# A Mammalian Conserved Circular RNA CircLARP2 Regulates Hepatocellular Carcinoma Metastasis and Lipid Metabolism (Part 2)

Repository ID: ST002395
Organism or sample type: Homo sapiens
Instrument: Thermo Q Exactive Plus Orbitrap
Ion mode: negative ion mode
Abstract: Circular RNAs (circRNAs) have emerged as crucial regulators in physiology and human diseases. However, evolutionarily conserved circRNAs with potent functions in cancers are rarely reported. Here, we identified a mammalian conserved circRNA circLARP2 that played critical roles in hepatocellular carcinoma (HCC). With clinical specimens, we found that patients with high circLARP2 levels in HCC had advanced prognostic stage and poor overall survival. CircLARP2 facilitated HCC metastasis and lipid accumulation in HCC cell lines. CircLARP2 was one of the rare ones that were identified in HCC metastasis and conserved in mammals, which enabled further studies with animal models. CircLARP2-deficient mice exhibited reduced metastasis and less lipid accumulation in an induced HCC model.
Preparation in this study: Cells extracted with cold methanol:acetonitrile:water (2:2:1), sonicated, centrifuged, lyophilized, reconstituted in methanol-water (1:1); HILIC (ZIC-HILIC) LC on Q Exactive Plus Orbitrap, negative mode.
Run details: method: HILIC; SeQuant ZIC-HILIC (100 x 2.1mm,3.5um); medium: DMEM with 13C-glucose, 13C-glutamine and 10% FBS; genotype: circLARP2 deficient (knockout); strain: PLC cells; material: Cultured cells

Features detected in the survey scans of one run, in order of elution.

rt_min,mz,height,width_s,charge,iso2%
9.57,757.590,3.4e5,4,1,70
9.57,753.580,2.2e5,4,-,-
9.58,755.585,3.3e5,3,-,-
9.58,750.543,2.9e5,2,1,15
9.58,756.587,2.9e5,3,-,-
9.58,754.581,2.7e5,4,-,-
9.58,838.595,1.5e5,2,1,-
9.58,134.894,7.0e5,4,-,-
9.58,842.465,2.8e5,3,1,38
9.58,752.576,2.2e5,4,-,-
9.58,136.891,2.2e5,4,-,-
9.58,845.475,2.0e5,3,1,49
9.58,686.513,1.6e5,3,1,17
9.61,726.558,4.6e5,4,-,-
9.61,724.551,3.2e5,3,-,-
9.61,733.581,3.2e5,4,1,53
9.61,816.449,2.7e5,3,1,32
9.61,729.568,6.3e5,4,1,87
9.61,727.561,5.3e5,4,-,-
9.61,728.564,5.1e5,4,-,-
9.61,725.555,3.5e5,3,-,-
9.61,723.547,2.3e5,3,-,-
9.62,581.526,1.7e5,3,-,-
9.64,775.598,4.6e5,3,1,26
9.65,724.528,2.9e5,3,1,12
9.65,518.385,2.4e5,3,1,7
9.66,814.597,7.7e5,3,1,22
9.67,792.555,5.8e5,3,1,30
9.67,817.608,1.8e5,3,1,-
9.68,584.526,2.3e5,2,1,11
9.69,800.621,1.7e5,3,-,-
9.69,856.569,2.4e5,3,1,23
9.69,776.560,2.1e5,3,1,23
9.69,798.614,1.5e5,3,-,-
9.71,762.563,1.8e5,3,1,15
9.72,753.554,7.8e5,3,1,41
9.72,818.592,2.6e5,3,1,39
9.72,763.591,1.9e5,3,1,102
9.72,829.628,1.7e5,3,-,-
9.72,821.601,3.0e5,3,1,56
9.72,831.635,1.8e5,3,1,94
9.72,830.631,1.5e5,3,-,-
9.74,818.532,2.5e5,4,1,-
9.75,768.555,2.3e5,5,1,38
9.75,248.960,2.6e5,3,1,-
9.75,180.973,1.5e5,3,-,-
9.76,816.613,4.7e5,3,1,21
9.77,819.624,2.8e5,3,1,31
9.78,858.584,2.2e5,4,-,-
9.79,803.641,4.9e5,4,1,91
9.79,801.634,4.0e5,4,1,-
9.79,807.654,2.8e5,4,1,45
9.79,799.627,2.3e5,4,-,-
9.80,793.607,7.3e5,3,1,30
9.80,800.631,2.2e5,4,-,-
9.82,729.554,4.6e5,4,1,-
9.82,764.582,2.1e5,3,-,-
9.82,731.563,1.5e5,3,1,17
9.83,794.532,1.6e5,7,-,-
9.83,116.921,6.6e5,9,-,-
9.84,703.539,1.0e6,3,1,20
9.84,713.572,4.8e5,4,-,-
9.84,711.566,4.5e5,4,-,-
9.84,712.569,4.4e5,4,-,-
9.84,715.579,4.1e5,4,1,59
9.84,714.576,3.8e5,3,-,-
9.84,710.562,3.5e5,4,-,-
9.84,709.559,2.8e5,4,-,-
9.84,708.555,2.6e5,4,-,-
9.84,794.571,2.3e5,3,1,30
9.84,132.868,1.9e5,5,-,-
9.84,800.454,4.0e5,2,1,23
9.84,706.549,1.6e5,4,-,-
9.84,707.552,1.5e5,4,-,-
9.85,134.894,6.9e5,2,-,-
9.85,128.950,1.7e5,3,-,-
9.85,159.975,3.2e5,7,-,-
9.85,136.891,2.2e5,2,-,-
9.86,768.516,6.5e5,4,1,21
9.86,730.536,2.4e5,4,1,-
9.87,131.944,3.6e5,7,-,-
9.87,128.950,1.5e5,4,-,-
9.87,116.928,9.9e5,7,-,-
9.87,102.932,6.8e5,7,1,-
9.87,836.504,2.4e5,3,1,25
9.87,117.919,2.3e5,6,-,-
9.88,316.948,4.4e5,3,1,-
9.88,118.030,2.7e5,18,-,-
9.88,132.868,2.0e5,4,-,-
9.88,776.560,1.7e5,3,1,29
9.88,198.931,1.5e5,3,-,-
9.88,384.935,1.5e5,3,-,-
9.88,248.960,7.6e5,3,1,3
9.88,180.973,3.8e5,3,1,-
9.89,395.389,4.7e5,3,1,21
9.90,768.555,2.2e5,3,1,-
9.90,610.541,5.9e5,3,1,30
9.90,863.640,4.6e5,3,1,39
9.90,858.623,4.5e5,3,1,61
9.91,861.633,4.1e5,3,1,-
9.95,845.651,5.2e5,4,1,101
9.95,849.665,4.0e5,4,1,55
9.95,843.645,4.0e5,4,-,-
9.95,842.641,3.1e5,4,-,-
9.95,838.628,2.6e5,4,-,-
9.95,840.635,2.1e5,5,-,-
9.96,844.648,4.2e5,4,-,-
9.96,836.621,3.9e5,4,-,-
9.97,832.608,8.7e5,4,1,49
9.97,835.618,8.2e5,4,-,-
9.97,837.624,4.8e5,5,-,-
9.97,841.638,2.3e5,4,-,-
9.97,839.631,1.8e5,4,-,-
9.99,900.596,1.5e5,6,1,51
10.01,121.029,2.3e5,3,-,-
10.03,452.923,9.9e5,3,1,3
10.03,116.921,8.5e5,3,-,-
10.03,520.910,5.9e5,3,1,4
10.03,198.931,5.5e5,4,-,-
10.03,588.898,4.0e5,3,-,-
10.03,132.868,3.0e5,10,-,-
10.03,306.919,2.9e5,3,1,-
10.03,334.906,2.3e5,4,1,-
10.03,402.894,2.0e5,3,1,-
10.03,656.885,1.9e5,2,1,-
10.03,226.963,2.3e5,5,-,-
10.03,102.957,2.2e5,3,-,-
10.03,266.919,1.7e5,3,-,-
10.03,238.932,2.9e5,3,-,-
10.05,128.950,2.1e5,5,-,-
10.05,148.061,4.8e5,31,-,-
10.05,118.030,2.7e5,7,-,-
10.06,770.571,1.5e5,3,1,-
10.07,923.648,2.2e5,3,1,44
10.07,859.672,1.8e5,3,1,58
10.07,855.660,5.8e5,3,1,33
10.07,668.547,1.7e5,4,1,59
10.10,117.919,2.9e5,8,-,-
10.10,128.950,2.5e5,2,-,-
10.10,102.938,2.2e5,7,-,-
10.10,752.584,2.0e5,2,-,-
10.11,747.565,7.8e5,4,1,56
10.11,756.595,4.5e5,2,-,-
10.11,758.602,3.9e5,4,-,-
10.11,757.599,3.9e5,4,-,-
10.11,759.605,3.8e5,4,1,89
10.11,754.589,3.5e5,3,-,-
10.11,750.575,3.4e5,2,1,-
10.11,755.592,3.3e5,3,-,-
10.11,714.544,2.6e5,3,1,23
10.11,753.586,2.0e5,2,-,-
10.11,763.619,1.6e5,3,1,52
10.11,815.553,2.3e5,4,1,57
10.12,812.543,7.2e5,4,1,33
10.12,117.919,2.9e5,3,-,-
10.12,880.530,2.8e5,4,1,32
10.12,639.521,2.4e5,3,1,29
10.12,642.531,2.4e5,3,1,-
10.12,652.564,2.1e5,3,1,-
10.12,650.557,1.5e5,3,-,-
10.14,829.645,2.3e5,3,-,-
10.14,118.030,3.2e5,4,-,-
10.14,121.029,2.4e5,8,-,-
10.16,803.629,2.3e5,3,1,35
10.16,121.029,2.5e5,1,1,-
10.16,173.962,2.1e5,26,-,-
10.16,245.983,1.8e5,18,-,-
10.17,148.061,5.4e5,2,-,-
10.17,134.047,1.6e5,4,-,-
10.19,816.613,9.5e5,3,1,23
10.19,609.557,5.2e5,2,1,10
10.19,884.600,4.2e5,3,1,25
10.19,952.587,2.2e5,3,1,27
10.19,819.623,2.0e5,3,1,37
10.20,695.504,2.0e5,2,1,13
10.22,159.975,7.7e5,33,-,-
10.22,156.981,3.4e5,7,-,-
10.23,132.868,4.1e5,7,-,-
10.23,118.030,3.0e5,3,-,-
10.23,159.894,1.7e5,12,-,-
10.24,117.919,3.7e5,6,-,-
10.24,121.029,3.0e5,6,-,-
10.25,128.950,4.4e5,7,-,-
10.27,374.906,5.7e5,4,1,25
10.27,148.061,5.4e5,6,-,-
10.27,129.976,3.8e5,12,-,-
10.27,131.944,1.0e6,25,1,-
10.27,656.885,9.4e5,4,1,7
10.27,724.873,5.5e5,4,1,8
10.27,442.894,4.8e5,4,1,31
10.27,102.957,4.6e5,7,-,-
10.27,118.030,4.1e5,27,-,-
10.27,510.881,4.0e5,4,1,30
10.27,792.860,3.4e5,3,1,-
10.27,284.877,3.4e5,3,1,-
10.27,578.869,3.2e5,3,-,-
10.27,538.868,3.1e5,3,1,-
10.27,200.859,2.9e5,4,-,-
10.27,132.942,2.7e5,6,-,-
10.27,222.841,2.5e5,3,-,-
10.27,646.856,2.3e5,3,1,37
10.27,860.847,2.1e5,3,1,-
10.27,606.856,1.9e5,3,-,-
10.27,430.925,1.7e5,4,-,-
10.27,356.940,1.6e5,4,-,-
10.28,148.061,6.0e5,7,-,-
10.28,132.868,5.1e5,6,-,-
10.28,160.974,2.0e5,10,-,-
10.28,120.066,1.9e5,20,-,-
10.31,818.629,5.0e5,3,1,-
10.31,821.638,2.8e5,3,1,56
10.32,117.919,2.8e5,1,-,-
10.32,886.616,2.6e5,3,1,18
10.32,132.942,1.5e5,1,-,-
10.34,843.660,2.6e5,3,1,37
10.35,911.648,1.5e5,3,1,42
10.36,694.618,4.5e5,3,1,56
10.36,217.952,3.0e5,28,-,-
10.36,731.570,3.0e5,4,1,44
10.36,932.522,1.8e5,4,1,-
10.37,690.604,8.2e5,3,1,54
10.37,796.548,4.6e5,4,1,25
10.37,776.550,3.4e5,3,1,53
10.37,864.533,2.4e5,4,1,25
10.37,134.047,2.1e5,33,-,-
10.38,780.563,1.8e5,3,1,59
10.39,132.868,6.0e5,10,-,-
10.39,223.798,2.1e5,1,-,-
10.39,221.800,1.9e5,3,-,-
10.39,225.796,1.7e5,3,-,-
10.44,664.588,2.8e5,3,-,-
10.44,666.595,1.9e5,3,1,-
10.45,121.029,3.8e5,21,-,-
10.49,120.066,2.1e5,16,-,-
10.49,423.421,1.5e5,3,1,-
10.51,102.957,6.2e5,10,-,-
10.52,861.697,3.1e5,3,-,-
10.52,862.700,2.8e5,3,-,-
10.52,866.713,1.9e5,3,-,-
10.52,874.741,1.8e5,2,1,-
10.52,865.710,1.5e5,3,-,-
10.53,102.957,5.9e5,2,-,-
10.53,860.693,4.6e5,2,-,-
10.53,854.673,2.7e5,3,1,51
10.53,864.707,2.6e5,3,-,-
10.53,114.990,1.7e5,16,-,-
10.54,946.639,1.8e5,3,-,-
10.55,131.944,1.0e6,4,-,-
10.55,129.976,4.9e5,9,-,-
10.55,318.952,2.5e5,10,-,-
10.55,362.938,2.4e5,13,-,-
10.55,648.853,1.9e5,5,-,-
10.55,498.913,1.7e5,10,-,-
10.56,538.868,4.6e5,10,-,-
10.56,782.831,2.8e5,6,1,39
10.56,102.957,7.7e5,3,-,-
10.56,128.950,4.6e5,13,-,-
10.56,181.976,2.1e5,9,-,-
10.56,199.931,1.6e5,13,-,-
10.56,215.921,1.6e5,7,-,-
10.56,578.869,8.7e5,7,-,-
10.56,646.856,6.0e5,7,1,-
10.56,376.903,3.5e5,7,-,-
10.56,512.878,3.1e5,7,-,-
10.56,401.925,3.1e5,8,-,-
10.56,537.900,2.4e5,6,-,-
10.56,159.979,2.4e5,33,-,-
10.56,132.923,2.4e5,26,-,-
10.56,560.902,1.8e5,7,-,-
10.56,296.890,1.7e5,6,-,-
10.56,716.841,1.7e5,5,-,-
10.56,793.863,1.7e5,4,1,-
10.56,918.806,1.5e5,4,-,-
10.57,132.942,2.8e5,17,-,-
10.58,510.881,1.0e6,7,-,-
10.58,442.894,9.4e5,8,1,31
10.58,374.906,9.4e5,9,-,-
10.58,334.906,9.1e5,12,-,-
10.58,792.860,8.5e5,6,-,-
10.58,402.894,7.9e5,12,-,-
10.58,470.881,6.1e5,8,1,-
10.58,226.963,5.5e5,16,-,-
10.58,266.919,5.4e5,14,1,-
10.58,129.976,5.3e5,3,-,-
10.58,860.848,5.1e5,6,-,-
10.58,200.859,4.8e5,6,-,-
10.58,240.929,4.7e5,10,-,-
10.58,333.938,4.6e5,8,-,-
10.58,117.919,4.3e5,18,-,-
10.58,714.844,4.2e5,7,1,-
10.58,284.877,4.0e5,13,1,-
10.58,170.944,3.6e5,12,-,-
10.58,606.856,3.5e5,7,-,-
10.58,928.835,3.5e5,6,1,-
10.58,222.841,3.2e5,8,-,-
10.58,104.954,3.1e5,12,-,-
10.58,288.953,3.0e5,8,-,-
10.58,356.940,2.9e5,7,-,-
10.58,265.950,2.8e5,10,-,-
10.58,580.866,2.8e5,7,-,-
10.58,424.928,2.7e5,7,-,-
10.58,674.843,2.5e5,8,-,-
10.58,312.909,2.5e5,7,1,-
10.58,430.925,2.4e5,13,1,-
10.58,113.926,2.3e5,28,-,-
10.58,469.913,2.3e5,8,-,-
10.58,492.915,2.2e5,6,-,-
10.58,605.888,1.9e5,7,-,-
10.58,850.819,1.8e5,6,-,-
10.58,742.831,1.6e5,7,-,-
10.58,188.903,1.5e5,13,-,-
10.58,996.822,1.5e5,5,-,-
10.59,102.957,7.2e5,2,-,-
10.59,197.963,1.8e5,9,-,-
10.59,673.875,1.6e5,3,-,-
10.62,828.658,3.6e5,3,1,24
10.62,217.952,3.3e5,9,-,-
10.62,834.678,3.0e5,2,1,83
10.62,871.723,2.7e5,4,-,-
10.62,838.691,2.1e5,3,1,59
10.62,848.724,1.8e5,2,1,80
10.62,677.552,1.6e5,3,1,-
10.62,994.654,1.6e5,6,-,-
10.62,846.718,1.5e5,3,1,-
10.63,173.962,1.7e5,10,-,-
10.64,869.716,2.2e5,4,-,-
10.64,873.729,1.9e5,4,1,86
10.64,865.703,1.9e5,4,-,-
10.64,872.726,1.5e5,4,-,-
10.64,925.663,6.1e5,5,-,-
10.64,861.689,4.0e5,4,1,72
10.64,927.670,1.9e5,6,1,79
10.64,867.709,1.9e5,4,1,-
10.65,860.686,2.6e5,4,-,-
10.66,926.667,3.8e5,5,-,-
10.67,993.651,2.7e5,6,-,-
10.67,678.605,2.0e5,3,1,-
10.70,102.957,3.7e5,2,-,-
10.71,391.288,2.5e5,13,-,-
10.73,831.660,8.2e5,3,1,34
10.73,148.061,6.7e5,18,-,-
10.73,835.674,1.8e5,3,1,53
10.73,899.647,4.2e5,3,1,40
10.73,967.635,2.2e5,4,1,44
10.77,148.061,6.0e5,1,-,-
10.77,118.030,4.4e5,9,-,-
10.77,159.975,7.0e5,38,-,-
10.77,132.942,3.0e5,8,-,-
10.77,132.923,2.1e5,18,-,-
10.78,129.976,6.8e5,4,-,-
10.81,223.798,2.0e5,1,-,-
10.82,102.957,9.0e5,5,-,-
10.82,200.859,4.0e5,7,-,-
10.82,160.892,3.4e5,11,-,-
10.82,430.925,2.7e5,35,-,-
10.82,887.565,1.8e5,33,-,-
10.85,102.957,8.4e5,3,-,-
10.85,132.942,2.9e5,14,-,-
10.85,159.979,2.1e5,10,-,-
10.85,160.974,2.0e5,10,-,-
10.92,129.976,7.1e5,9,-,-
10.92,132.868,7.9e5,23,-,-
10.98,700.647,2.5e5,2,1,104
10.98,782.579,2.5e5,3,-,-
10.98,683.594,1.6e5,2,-,-
10.98,102.957,9.0e5,8,-,-
10.98,696.634,5.1e5,3,1,95
10.98,128.950,4.6e5,18,-,-
10.98,706.667,3.8e5,2,1,78
10.98,704.660,3.4e5,3,-,-
10.98,705.663,2.7e5,3,-,-
10.98,703.657,1.9e5,3,-,-
10.98,792.613,1.8e5,3,-,-
10.98,784.586,1.8e5,2,1,69
10.98,794.619,1.6e5,3,1,85
10.98,793.616,1.6e5,3,-,-
10.99,778.566,5.7e5,2,1,55
10.99,682.591,2.2e5,3,-,-
10.99,710.680,2.8e5,3,1,-
10.99,709.677,2.3e5,3,-,-
10.99,783.582,1.8e5,2,-,-
10.99,788.600,1.8e5,2,1,99
10.99,791.609,1.6e5,2,-,-
10.99,806.598,1.5e5,3,-,-
11.06,845.676,2.0e5,4,1,33
11.06,667.608,1.8e5,3,-,-
11.07,678.645,1.5e5,4,-,-
11.09,668.612,2.1e5,3,1,82
11.09,132.868,6.5e5,6,-,-
11.09,666.605,3.5e5,3,-,-
11.09,682.658,1.9e5,3,-,-
11.09,680.651,1.5e5,3,1,-
11.09,752.550,1.5e5,3,-,-
11.10,647.859,1.5e5,9,-,-
11.11,222.841,2.9e5,9,-,-
11.12,364.877,1.7e5,8,-,-
11.12,706.812,1.6e5,3,-,-
11.13,402.894,9.5e5,36,1,-
11.13,928.835,8.1e5,17,1,-
11.13,782.831,7.5e5,17,-,-
